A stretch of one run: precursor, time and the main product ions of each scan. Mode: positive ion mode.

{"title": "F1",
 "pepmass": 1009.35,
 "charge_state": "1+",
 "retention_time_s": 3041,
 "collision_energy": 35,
 "mz_values": [291.10, 325.05, 348.54, 391.60, 392.38, 393.08, 473.47, 499.21, 530.59, 563.36, 571.37, 602.42, 701.07, 786.92, 815.10, 854.69, 855.46, 862.31, 877.59, 965.46, 978.56, 990.25, 991.36, 1009.14],
 "intensity_values": [15, 21, 25, 28, 100, 20, 25, 35, 54, 14, 24, 19, 13, 46, 14, 15, 48, 24, 42, 10, 25, 33, 46, 7]}

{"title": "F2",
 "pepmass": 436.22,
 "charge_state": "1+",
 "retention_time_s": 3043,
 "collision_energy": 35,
 "mz_values": [135.03, 152.95, 230.99, 248.91, 272.43, 289.10, 290.21, 381.37, 382.99, 391.12, 399.25, 400.49, 401.17, 417.33, 418.03, 418.76],
 "intensity_values": [5, 6, 5, 15, 2, 2, 2, 3, 9, 3, 5, 7, 17, 14, 3, 100]}

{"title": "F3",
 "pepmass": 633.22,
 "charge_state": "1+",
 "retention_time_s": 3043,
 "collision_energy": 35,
 "mz_values": [308.91, 399.84, 416.51, 450.58, 452.13, 468.80, 470.47, 485.15, 486.78, 596.35, 614.07, 615.23, 616.54],
 "intensity_values": [60, 21, 49, 36, 46, 15, 57, 12, 9, 25, 100, 33, 18]}

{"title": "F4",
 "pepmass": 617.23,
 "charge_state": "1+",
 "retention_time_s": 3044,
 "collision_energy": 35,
 "mz_values": [272.83, 296.90, 308.38, 335.20, 418.80, 431.46, 436.29, 455.45, 470.57, 494.03, 513.58, 580.36, 584.49, 598.07],
 "intensity_values": [33, 40, 23, 53, 14, 16, 28, 17, 35, 35, 32, 20, 18, 100]}

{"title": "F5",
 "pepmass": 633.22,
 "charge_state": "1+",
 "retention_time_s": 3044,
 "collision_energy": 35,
 "mz_values": [293.23, 301.02, 308.76, 324.97, 350.92, 450.65, 454.48, 467.23, 489.28, 545.07, 562.07, 573.37, 597.44, 616.04, 617.63],
 "intensity_values": [28, 14, 45, 44, 11, 26, 100, 72, 78, 91, 73, 16, 71, 19, 60]}

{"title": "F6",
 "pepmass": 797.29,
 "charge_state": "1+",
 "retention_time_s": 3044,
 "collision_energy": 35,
 "mz_values": [277.26, 312.02, 415.58, 490.26, 525.42, 582.45, 609.43, 636.43, 755.00, 779.49],
 "intensity_values": [42, 18, 41, 15, 33, 28, 14, 61, 56, 100]}

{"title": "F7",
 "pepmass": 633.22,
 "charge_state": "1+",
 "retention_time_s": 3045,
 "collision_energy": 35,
 "mz_values": [223.19, 272.04, 410.38, 416.25, 433.06, 434.40, 451.23, 452.16, 455.43, 468.05, 470.31, 509.52, 531.40, 587.48, 594.23, 595.87, 614.37, 615.48],
 "intensity_values": [10, 5, 18, 14, 8, 21, 18, 32, 23, 8, 100, 7, 16, 19, 26, 26, 44, 21]}

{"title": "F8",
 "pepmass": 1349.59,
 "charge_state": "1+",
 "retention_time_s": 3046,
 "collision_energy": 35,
 "mz_values": [1203.82, 1220.27, 1301.11],
 "intensity_values": [17, 65, 100]}

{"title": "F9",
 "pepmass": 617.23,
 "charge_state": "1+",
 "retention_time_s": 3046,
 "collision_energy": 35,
 "mz_values": [228.29, 271.17, 308.49, 309.21, 315.16, 320.09, 334.99, 401.20, 452.15, 454.41, 455.38, 470.58, 571.67, 581.41, 587.94, 599.53],
 "intensity_values": [12, 23, 27, 38, 20, 44, 29, 94, 13, 100, 90, 56, 59, 72, 95, 48]}

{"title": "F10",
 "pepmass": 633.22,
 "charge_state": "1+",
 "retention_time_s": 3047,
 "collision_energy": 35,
 "mz_values": [256.96, 275.28, 293.29, 305.41, 383.43, 403.29, 415.26, 447.19, 511.25, 530.37, 585.39, 603.71, 616.60],
 "intensity_values": [44, 66, 30, 48, 72, 71, 29, 21, 46, 56, 27, 93, 100]}

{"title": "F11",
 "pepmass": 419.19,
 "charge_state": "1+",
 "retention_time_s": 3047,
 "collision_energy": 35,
 "mz_values": [153.42, 162.19, 187.92, 193.04, 198.31, 201.24, 234.22, 237.43, 238.04, 259.27, 268.24, 270.25, 308.82, 316.05, 339.12, 344.20, 348.36, 357.28, 383.22, 384.08, 388.42, 390.45, 392.68, 401.08, 402.25, 403.37, 405.13, 406.24],
 "intensity_values": [56, 11, 30, 9, 21, 7, 17, 20, 15, 27, 22, 22, 20, 8, 8, 27, 11, 14, 61, 43, 8, 52, 7, 9, 100, 16, 19, 15]}

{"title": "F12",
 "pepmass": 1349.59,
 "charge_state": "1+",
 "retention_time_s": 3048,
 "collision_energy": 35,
 "mz_values": [1235.08, 1290.17],
 "intensity_values": [100, 91]}

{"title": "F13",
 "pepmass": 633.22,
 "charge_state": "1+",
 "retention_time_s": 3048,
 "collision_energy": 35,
 "mz_values": [239.25, 270.15, 271.22, 272.24, 288.81, 292.94, 305.09, 305.99, 366.78, 411.21, 415.48, 416.25, 432.25, 434.19, 435.02, 451.31, 452.67, 468.31, 469.12, 470.42, 471.30, 505.22, 508.19, 578.34, 588.73, 594.22, 596.11, 597.06, 614.35, 615.43],
 "intensity_values": [5, 7, 6, 3, 2, 2, 7, 11, 3, 3, 6, 7, 10, 8, 9, 6, 11, 17, 13, 71, 42, 5, 4, 3, 5, 7, 24, 13, 100, 39]}

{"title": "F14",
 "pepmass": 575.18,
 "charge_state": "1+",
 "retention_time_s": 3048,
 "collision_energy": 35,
 "mz_values": [177.08, 183.96, 192.11, 205.36, 226.09, 227.24, 242.06, 250.94, 254.14, 263.36, 284.10, 299.12, 306.86, 311.14, 317.02, 318.53, 344.57, 353.55, 358.64, 375.37, 383.45, 394.01, 412.31, 427.30, 429.03, 464.02, 477.31, 494.58, 503.87, 511.15, 514.33, 533.49, 539.01, 556.27, 556.96],
 "intensity_values": [7, 5, 9, 22, 15, 16, 11, 8, 12, 11, 17, 29, 11, 15, 13, 14, 38, 12, 9, 40, 27, 15, 33, 14, 11, 9, 11, 32, 13, 8, 8, 12, 29, 100, 12]}

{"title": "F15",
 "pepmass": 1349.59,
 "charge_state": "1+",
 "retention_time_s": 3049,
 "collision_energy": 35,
 "mz_values": [824.12, 900.01, 968.66, 1010.72, 1140.25, 1187.41, 1203.74, 1221.07, 1285.07, 1306.34, 1326.93, 1335.33],
 "intensity_values": [95, 23, 39, 69, 50, 16, 32, 18, 100, 27, 98, 70]}

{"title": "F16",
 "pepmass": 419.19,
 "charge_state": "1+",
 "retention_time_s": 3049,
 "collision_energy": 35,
 "mz_values": [122.87, 199.06, 201.47, 202.94, 204.97, 215.21, 221.38, 243.17, 250.02, 258.01, 270.45, 276.31, 276.94, 289.33, 306.06, 306.83, 322.45, 330.03, 339.22, 346.39, 351.48, 357.23, 360.01, 366.33, 385.36, 389.48, 393.63, 401.47, 402.30, 403.21, 411.70],
 "intensity_values": [12, 21, 27, 10, 13, 19, 16, 6, 14, 17, 8, 10, 13, 10, 53, 9, 8, 12, 25, 11, 27, 16, 13, 10, 19, 8, 11, 24, 100, 16, 28]}

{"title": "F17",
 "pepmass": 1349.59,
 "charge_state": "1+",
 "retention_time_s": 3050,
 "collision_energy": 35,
 "mz_values": [1071.20, 1177.36, 1203.61, 1315.96, 1327.95],
 "intensity_values": [18, 100, 16, 87, 70]}

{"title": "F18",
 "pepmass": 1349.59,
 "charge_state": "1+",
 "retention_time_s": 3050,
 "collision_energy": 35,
 "mz_values": [717.84, 753.68, 882.11, 915.59, 1003.99, 1009.26, 1011.06, 1186.53, 1203.55, 1204.85, 1229.86, 1306.66, 1331.59],
 "intensity_values": [18, 13, 16, 14, 100, 14, 66, 14, 28, 25, 14, 17, 18]}

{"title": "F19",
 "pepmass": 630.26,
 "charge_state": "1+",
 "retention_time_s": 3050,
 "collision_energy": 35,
 "mz_values": [252.14, 270.15, 306.19, 408.28, 414.21, 432.29, 450.21, 468.24, 594.25, 612.26],
 "intensity_values": [3, 6, 6, 2, 29, 16, 33, 81, 51, 100]}

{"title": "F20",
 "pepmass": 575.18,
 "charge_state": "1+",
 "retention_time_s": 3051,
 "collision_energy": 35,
 "mz_values": [165.06, 185.89, 200.97, 225.27, 247.09, 267.21, 271.14, 285.31, 286.55, 296.10, 303.22, 305.94, 309.35, 311.39, 340.67, 347.31, 349.53, 357.18, 383.11, 392.81, 393.45, 394.93, 397.37, 426.11, 429.48, 437.25, 445.59, 498.15, 531.45, 538.97, 543.40, 545.06, 556.17, 556.87, 557.62, 558.34],
 "intensity_values": [11, 19, 14, 8, 23, 8, 28, 13, 21, 21, 22, 8, 8, 23, 9, 20, 21, 22, 7, 37, 11, 100, 10, 43, 12, 20, 25, 8, 8, 42, 7, 34, 62, 41, 36, 9]}

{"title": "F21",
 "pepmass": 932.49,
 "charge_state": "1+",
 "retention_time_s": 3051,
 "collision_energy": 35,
 "mz_values": [306.22, 432.25, 450.26, 466.18, 468.21, 608.38, 612.35, 630.34, 770.38],
 "intensity_values": [7, 4, 8, 6, 100, 3, 6, 20, 77]}

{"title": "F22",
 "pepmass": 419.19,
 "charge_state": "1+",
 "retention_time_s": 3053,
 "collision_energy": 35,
 "mz_values": [146.91, 185.32, 187.84, 189.38, 210.25, 214.23, 226.13, 229.12, 233.09, 253.11, 256.20, 263.00, 269.91, 272.29, 273.18, 282.23, 287.40, 300.22, 304.20, 308.11, 315.10, 327.24, 336.24, 347.39, 362.09, 365.32, 370.58, 372.18, 382.42, 390.51, 391.15, 400.35, 401.38, 405.15, 419.27],
 "intensity_values": [7, 25, 17, 8, 19, 51, 21, 19, 14, 8, 27, 11, 10, 71, 10, 37, 28, 14, 12, 77, 19, 24, 16, 54, 38, 11, 38, 10, 44, 15, 29, 100, 39, 22, 28]}

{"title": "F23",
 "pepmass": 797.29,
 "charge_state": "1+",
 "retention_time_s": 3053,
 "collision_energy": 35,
 "mz_values": [263.19, 282.17, 292.30, 385.23, 411.22, 468.46, 484.34, 494.40, 574.53, 614.37, 615.16, 633.83, 635.36, 651.09, 659.28, 666.36, 751.32, 752.64, 760.61, 779.27, 788.34, 797.08],
 "intensity_values": [13, 32, 12, 21, 21, 16, 20, 20, 10, 16, 8, 12, 69, 15, 9, 12, 19, 57, 16, 100, 88, 40]}

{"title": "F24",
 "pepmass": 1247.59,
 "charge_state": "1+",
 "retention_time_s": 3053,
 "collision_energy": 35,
 "mz_values": [586.21, 961.23, 1065.90],
 "intensity_values": [33, 100, 86]}

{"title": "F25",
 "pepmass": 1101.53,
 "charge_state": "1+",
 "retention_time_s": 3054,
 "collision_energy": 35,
 "mz_values": [719.08, 770.06, 819.88, 820.64, 879.40, 896.07, 1064.43, 1101.29],
 "intensity_values": [43, 19, 36, 49, 56, 42, 100, 53]}

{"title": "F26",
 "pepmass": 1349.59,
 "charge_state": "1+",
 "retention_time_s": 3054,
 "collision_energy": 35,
 "mz_values": [468.03, 485.31, 509.93, 577.27, 616.25, 624.72, 735.76, 752.50, 1010.52, 1059.79, 1175.41, 1185.55, 1187.64, 1203.57, 1204.39, 1263.68, 1318.32],
 "intensity_values": [12, 24, 21, 20, 38, 23, 13, 23, 21, 23, 24, 7, 75, 16, 9, 10, 100]}

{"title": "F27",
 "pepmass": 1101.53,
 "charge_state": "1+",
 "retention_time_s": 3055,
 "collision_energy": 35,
 "mz_values": [398.50, 593.75, 631.00, 635.55, 776.36, 776.98, 1083.50, 1101.15, 1101.93],
 "intensity_values": [21, 38, 47, 68, 100, 39, 21, 50, 31]}

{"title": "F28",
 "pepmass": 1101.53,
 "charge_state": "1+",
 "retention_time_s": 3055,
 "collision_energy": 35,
 "mz_values": [490.35, 631.60, 902.62, 954.70, 956.56, 1074.29, 1085.12],
 "intensity_values": [51, 72, 60, 61, 100, 25, 33]}

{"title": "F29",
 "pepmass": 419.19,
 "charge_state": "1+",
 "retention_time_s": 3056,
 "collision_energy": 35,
 "mz_values": [126.96, 145.96, 152.76, 157.25, 161.02, 162.18, 174.93, 183.93, 188.21, 202.11, 211.22, 214.93, 226.17, 230.03, 240.18, 243.04, 254.04, 257.28, 270.08, 273.03, 291.89, 293.13, 315.04, 320.21, 323.90, 338.44, 345.15, 357.04, 362.53, 365.20, 380.12, 382.45, 388.57, 400.28, 401.34, 404.09],
 "intensity_values": [19, 23, 18, 36, 11, 15, 20, 15, 15, 11, 18, 9, 26, 14, 12, 24, 52, 14, 87, 26, 43, 12, 43, 32, 11, 10, 13, 20, 14, 21, 46, 33, 11, 100, 79, 68]}

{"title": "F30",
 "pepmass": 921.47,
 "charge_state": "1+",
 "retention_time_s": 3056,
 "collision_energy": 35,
 "mz_values": [790.07, 921.64],
 "intensity_values": [100, 58]}

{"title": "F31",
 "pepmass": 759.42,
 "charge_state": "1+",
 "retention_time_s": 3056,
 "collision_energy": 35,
 "mz_values": [217.11, 260.17, 276.46, 344.53, 384.16, 407.07, 433.21, 435.07, 468.24, 470.35, 471.30, 493.51, 499.48, 504.40, 505.22, 563.37, 572.95, 577.29, 583.36, 597.08, 639.59, 645.49, 699.46, 705.38, 713.08, 715.31, 726.22, 741.25],
 "intensity_values": [9, 7, 20, 17, 21, 6, 9, 7, 9, 31, 6, 2, 36, 59, 12, 9, 11, 5, 14, 54, 18, 16, 12, 10, 10, 100, 19, 54]}

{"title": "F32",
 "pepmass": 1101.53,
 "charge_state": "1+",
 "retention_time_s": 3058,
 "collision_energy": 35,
 "mz_values": [822.02, 1083.44],
 "intensity_values": [22, 100]}

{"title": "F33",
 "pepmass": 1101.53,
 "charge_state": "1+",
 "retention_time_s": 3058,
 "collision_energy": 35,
 "mz_values": [418.35, 518.96, 632.40, 890.19, 939.66, 956.66],
 "intensity_values": [77, 88, 36, 71, 74, 100]}

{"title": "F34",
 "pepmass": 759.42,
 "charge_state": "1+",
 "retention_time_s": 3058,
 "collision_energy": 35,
 "mz_values": [245.07, 267.37, 270.02, 283.33, 292.30, 293.22, 306.11, 315.76, 402.80, 415.48, 469.37, 470.30, 475.34, 504.31, 505.79, 507.67, 561.21, 579.11, 613.26, 621.79, 685.32, 711.38, 715.41],
 "intensity_values": [21, 26, 17, 21, 11, 14, 17, 14, 7, 13, 11, 20, 12, 90, 17, 58, 10, 41, 16, 13, 22, 30, 100]}

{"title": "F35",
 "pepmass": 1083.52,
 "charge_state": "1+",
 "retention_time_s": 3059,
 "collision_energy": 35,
 "mz_values": [878.82, 921.66, 1038.27],
 "intensity_values": [100, 73, 67]}

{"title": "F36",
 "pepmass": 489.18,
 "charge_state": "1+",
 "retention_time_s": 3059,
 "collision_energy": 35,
 "mz_values": [242.77, 253.90, 254.89, 272.70, 290.50, 308.83, 326.46, 327.10, 434.31, 453.28, 459.36, 470.26, 470.88],
 "intensity_values": [4, 7, 10, 38, 3, 61, 6, 8, 3, 3, 3, 29, 100]}

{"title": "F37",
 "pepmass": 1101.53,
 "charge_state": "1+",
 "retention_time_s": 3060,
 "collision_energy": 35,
 "mz_values": [656.40, 911.44, 1084.56],
 "intensity_values": [28, 44, 100]}

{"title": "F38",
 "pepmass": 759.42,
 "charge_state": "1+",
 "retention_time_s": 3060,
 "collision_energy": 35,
 "mz_values": [285.01, 288.81, 315.20, 344.20, 346.40, 373.22, 452.22, 474.41, 501.48, 504.74, 505.45, 553.30, 584.84, 597.42, 613.09, 663.47, 699.52, 715.15, 722.93, 741.35],
 "intensity_values": [11, 6, 6, 39, 7, 15, 22, 18, 12, 46, 25, 24, 17, 16, 6, 14, 28, 100, 18, 33]}

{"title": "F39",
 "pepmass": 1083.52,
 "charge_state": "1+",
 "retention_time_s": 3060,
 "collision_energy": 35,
 "mz_values": [969.40],
 "intensity_values": [100]}

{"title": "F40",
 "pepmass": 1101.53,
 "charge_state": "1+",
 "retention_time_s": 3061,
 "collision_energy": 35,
 "mz_values": [547.83, 601.50, 672.67, 785.25, 899.39, 914.78, 957.05, 958.03, 1059.90, 1084.52, 1085.57],
 "intensity_values": [28, 28, 42, 100, 30, 72, 33, 23, 31, 23, 35]}

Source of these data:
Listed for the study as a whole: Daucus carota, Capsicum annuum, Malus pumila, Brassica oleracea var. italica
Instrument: LTQ-FT (Thermo Fisher Scientific)
Run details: isolate: KDRI2022_SE62_KP008; tissue: fruit; organism: Capsicum annuum
Dataset: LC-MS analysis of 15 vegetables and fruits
